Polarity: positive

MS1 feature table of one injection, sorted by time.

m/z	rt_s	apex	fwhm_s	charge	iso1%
277.211	671	1.9e1	3	-	-
521.341	672	6.6e1	4	-	-
113.013	672	1.6e1	14	-	-
333.245	673	4.7e1	5	-	-
112.514	673	1.8e1	5	-	-
139.988	674	4.8e1	19	-	-
140.991	674	2.4e1	3	-	-
537.302	674	1.4e1	4	-	-
633.197	676	9.1e0	4	-	-
186.960	676	4.9e1	11	-	-
111.984	676	2.4e1	4	-	-
113.965	677	5.8e1	77	-	-
115.962	677	2.7e1	3	-	-
100.012	677	1.4e1	11	-	-
580.286	678	1.0e1	3	-	-
125.971	678	9.6e0	4	-	-
184.985	678	3.9e1	12	-	-
527.239	678	1.8e1	6	-	-
169.976	678	1.5e1	8	-	-
333.243	680	5.5e1	2	-	-
110.018	680	4.6e1	127	-	-
523.290	680	1.6e1	3	-	-
117.962	680	1.3e1	2	-	-
113.017	681	2.0e1	5	-	-
111.521	681	3.2e1	5	-	-
158.007	681	1.0e1	5	-	-
635.188	682	1.1e1	3	-	-
243.880	682	1.0e1	6	-	-
479.296	682	6.1e1	6	-	-
145.939	682	1.3e1	4	-	-
117.957	682	1.2e1	3	-	-
143.958	683	2.8e1	4	-	-
241.886	683	2.2e1	4	-	-
412.209	684	1.4e1	5	-	-
159.972	685	1.5e1	11	-	-
113.014	685	2.1e1	5	-	-
101.071	685	1.4e1	7	-	-
145.960	685	1.3e1	4	-	-
140.997	686	2.7e1	7	-	-
138.972	686	1.4e1	5	-	-
287.622	686	1.0e1	4	-	-
542.316	686	3.1e1	8	-	-
128.951	687	4.0e1	32	-	-
112.959	687	1.6e1	6	-	-
505.230	688	1.1e1	5	-	-
100.010	688	1.1e1	3	-	-
353.269	689	6.2e1	8	1	31
497.316	689	1.2e1	4	-	-
479.291	690	4.6e1	4	-	-
579.289	690	3.9e1	5	-	-
532.352	690	1.4e1	7	-	-
537.298	691	5.8e1	13	-	-
139.987	691	5.2e1	6	-	-
143.961	691	3.3e1	12	-	-
115.967	691	2.9e1	16	-	-
538.320	691	1.6e1	4	-	-
100.508	691	5.3e1	44	-	-
130.965	691	3.1e1	20	-	-
529.258	691	2.0e1	4	-	-
635.192	692	1.2e1	5	-	-
632.190	692	9.4e0	5	-	-
580.280	693	9.1e0	6	-	-
186.962	694	5.2e1	8	-	-
333.240	695	2.6e1	8	1	27
542.314	696	2.3e1	6	-	-
169.977	696	1.6e1	14	-	-
101.071	697	1.7e1	5	-	-
336.259	697	1.6e1	5	-	-
144.981	697	1.2e1	4	-	-
115.963	698	3.0e1	4	-	-
154.956	698	1.4e1	3	-	-
579.289	698	2.1e1	6	-	-
487.244	699	4.3e1	10	-	-
143.958	699	3.3e1	5	-	-
117.959	699	1.0e1	9	-	-
165.981	699	1.5e1	9	-	-
154.989	700	2.3e1	4	-	-
111.981	700	1.2e1	3	-	-
489.281	700	1.0e1	5	-	-
156.998	700	1.0e1	8	-	-
184.986	700	3.8e1	5	-	-
115.966	700	3.0e1	3	-	-
111.522	701	3.1e1	4	-	-
333.245	701	2.3e1	5	-	-
184.982	701	4.4e1	5	-	-
140.994	701	2.6e1	7	-	-
258.886	702	1.6e1	5	-	-
156.972	702	1.5e1	3	-	-
279.229	702	2.6e1	4	-	-
527.233	702	2.0e1	7	-	-
137.971	702	1.5e1	7	-	-
354.267	702	1.4e1	4	-	-
165.985	702	1.3e1	3	-	-
335.260	703	6.5e1	17	-	-
186.963	703	5.6e1	6	-	-
101.069	703	2.2e1	4	-	-
241.885	703	2.2e1	9	-	-
337.270	703	1.9e1	6	-	-
112.517	703	2.3e1	11	-	-
125.962	703	1.1e1	2	-	-
100.012	704	1.4e1	11	-	-
140.958	704	1.4e1	4	-	-
111.518	704	3.8e1	11	-	-
522.281	704	2.4e1	5	-	-
243.889	705	1.1e1	5	-	-
101.011	705	9.9e0	9	-	-
159.969	706	1.3e1	3	-	-
313.905	706	9.1e0	5	-	-
128.951	707	2.9e1	3	-	-
140.952	707	1.1e1	5	-	-
130.962	707	2.5e1	4	-	-
101.073	708	1.4e1	6	-	-
284.908	708	1.0e1	5	-	-
143.963	709	4.4e1	9	-	-
140.955	709	1.8e1	5	-	-
115.966	710	3.3e1	21	-	-
144.981	710	1.2e1	9	-	-
130.969	710	2.3e1	6	-	-
142.994	710	1.3e1	5	-	-
335.260	711	1.7e1	4	-	-
138.974	711	1.4e1	4	-	-
140.995	711	3.4e1	5	-	-
496.337	711	1.9e1	8	-	-
489.261	712	2.4e1	5	-	-
223.990	712	2.1e1	5	-	-
101.068	712	1.6e1	4	-	-
241.887	712	2.4e1	10	-	-
156.971	712	1.2e1	4	-	-
169.978	712	1.0e1	4	-	-
159.963	713	1.2e1	10	-	-
139.990	714	5.5e1	5	-	-
154.981	714	3.0e1	4	-	-
111.983	715	1.4e1	3	-	-
445.316	716	4.4e1	4	-	-
440.350	716	2.9e1	5	-	-
184.987	717	4.6e1	7	-	-
380.321	717	1.9e1	5	-	-
415.298	717	1.8e1	6	-	-
410.346	717	1.3e1	4	-	-
142.990	717	1.1e1	5	-	-
156.989	718	1.5e1	3	-	-
498.401	718	1.1e1	5	-	-
112.518	718	2.6e1	13	-	-
165.990	718	2.0e1	4	-	-
140.951	718	1.2e1	6	-	-
423.329	720	1.8e1	8	-	-
485.383	720	1.5e1	6	-	-
137.960	720	1.0e1	4	-	-
440.357	720	3.5e1	4	-	-
101.073	720	1.4e1	5	-	-
117.954	720	1.2e1	5	-	-
100.010	721	1.9e1	10	-	-
165.988	721	1.7e1	4	-	-
459.319	721	1.4e1	5	-	-
467.355	721	1.1e1	5	-	-
396.326	722	2.5e1	10	-	-
528.411	722	2.2e1	4	-	-
277.178	722	1.3e1	3	-	-
111.519	722	3.7e1	27	-	-
241.881	722	2.5e1	8	-	-
313.233	723	6.5e1	13	-	-
145.949	723	1.9e1	3	-	-
125.969	723	1.3e1	3	-	-
497.339	723	3.7e1	4	-	-
100.013	723	1.7e1	7	-	-
101.012	723	1.1e1	4	-	-
410.345	724	2.1e1	11	-	-
101.068	724	2.0e1	9	-	-
424.360	724	1.4e1	6	-	-
128.951	725	3.2e1	25	-	-
184.983	726	5.0e1	9	1	8
489.339	726	3.4e1	7	-	-
269.219	727	1.6e1	4	-	-
140.956	727	1.6e1	3	-	-
115.965	727	3.3e1	16	-	-
130.966	727	2.5e1	17	-	-
366.324	727	2.4e1	4	-	-
459.321	728	1.9e1	7	-	-
313.231	728	5.9e1	4	-	-
396.330	728	3.5e1	4	-	-
440.352	728	3.5e1	8	-	-
327.246	728	2.2e1	9	-	-
579.284	728	1.1e1	5	-	-
112.958	729	1.3e1	7	-	-
380.326	729	2.0e1	4	-	-
423.334	729	1.8e1	5	-	-
117.958	730	1.9e1	9	-	-
349.286	730	1.3e1	14	-	-
424.358	730	1.2e1	4	-	-
441.359	730	1.2e1	2	-	-
405.258	730	1.0e1	4	-	-
358.269	730	1.8e1	3	-	-
111.981	731	1.6e1	4	-	-
156.987	731	1.6e1	6	-	-
141.961	732	6.7e1	8	-	-
112.517	732	2.4e1	15	-	-
154.991	732	1.4e1	5	-	-
405.267	732	1.0e1	3	-	-
149.956	732	9.8e0	3	-	-
101.010	733	1.0e1	7	-	-
